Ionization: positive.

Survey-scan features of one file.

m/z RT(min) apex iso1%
619.109 4.22 2.1e4 -
611.959 4.22 2.0e4 -
712.767 4.22 1.9e4 -
618.811 4.22 1.9e4 -
620.377 4.22 1.7e4 -
625.536 4.22 1.6e4 -
614.086 4.22 1.6e4 -
612.258 4.22 1.4e4 -
604.100 4.22 1.4e4 -
471.182 4.22 1.3e4 -
611.808 4.22 1.2e4 -
718.623 4.22 1.2e4 -
720.103 4.22 1.2e4 -
625.385 4.23 2.8e4 -
619.962 4.23 2.2e4 -
719.279 4.23 2.1e4 -
625.814 4.23 2.0e4 -
626.101 4.23 1.9e4 -
630.973 4.23 1.5e4 -
624.688 4.23 1.4e4 -
626.663 4.23 1.3e4 -
624.824 4.23 1.3e4 -
622.811 4.23 1.3e4 -
625.113 4.23 1.3e4 -
718.454 4.23 1.3e4 -
720.270 4.23 1.2e4 -
726.442 4.23 1.2e4 105
727.277 4.23 1.2e4 -
727.446 4.23 1.1e4 -
620.658 4.23 1.0e4 -
623.506 4.23 9.5e3 -
624.973 4.23 8.5e3 -
858.735 4.23 8.4e3 -
272.933 4.23 8.4e3 -
625.245 4.23 1.9e4 54
631.826 4.23 1.4e4 -
632.385 4.23 1.3e4 -
638.674 4.23 1.3e4 -
637.827 4.23 1.2e4 -
630.826 4.23 1.1e4 -
631.119 4.23 1.0e4 -
638.388 4.23 9.9e3 -
156.040 4.23 9.6e3 -
631.969 4.23 8.8e3 -
634.821 4.23 8.7e3 -
741.290 4.23 8.5e3 -
231.907 4.23 8.5e3 -
734.614 4.23 7.2e3 -
733.628 4.23 7.0e3 157
279.096 4.23 6.9e3 -
631.395 4.24 9.1e3 -
637.127 4.24 6.1e3 -
644.124 4.24 7.8e3 -
571.483 4.24 7.1e3 -
572.355 4.24 6.3e3 -
455.289 4.26 1.4e4 29
255.942 4.26 1.0e4 -
929.219 4.27 7.4e3 -
479.143 4.28 3.1e4 18
851.783 4.28 6.5e3 -
470.133 4.28 5.9e3 -
472.134 4.28 5.4e3 -
851.703 4.28 7.8e3 -
429.239 4.28 7.3e3 -
272.936 4.29 7.1e3 -
929.130 4.29 6.6e3 -
786.601 4.29 5.6e3 -
851.874 4.29 5.5e3 -
202.216 4.29 9.1e3 -
290.072 4.29 8.8e3 -
398.342 4.29 7.0e3 -
760.586 4.30 9.2e3 -
353.230 4.31 1.0e4 -
353.226 4.31 9.2e3 -
261.110 4.32 4.4e4 13
262.236 4.34 1.3e4 -
177.951 4.34 5.4e3 -
199.181 4.35 2.6e4 -
558.362 4.36 4.1e4 29
738.434 4.36 5.7e3 -
488.294 4.38 1.1e4 30
412.285 4.38 3.8e4 30
430.294 4.38 2.8e4 26
252.636 4.38 2.1e4 -
504.262 4.38 1.4e4 24
414.297 4.39 6.1e3 -
246.151 4.40 1.7e4 -
255.942 4.40 9.7e3 -
216.098 4.41 5.5e3 -
143.997 4.42 3.0e4 -
160.987 4.45 8.2e3 -
272.936 4.49 7.4e3 -
279.094 4.51 5.1e4 13
298.044 4.51 4.6e4 -
198.940 4.51 1.9e4 -
318.879 4.51 1.2e4 -
188.919 4.51 1.2e4 -
316.053 4.51 1.2e4 -
231.907 4.51 9.9e3 -
151.035 4.51 7.2e3 -
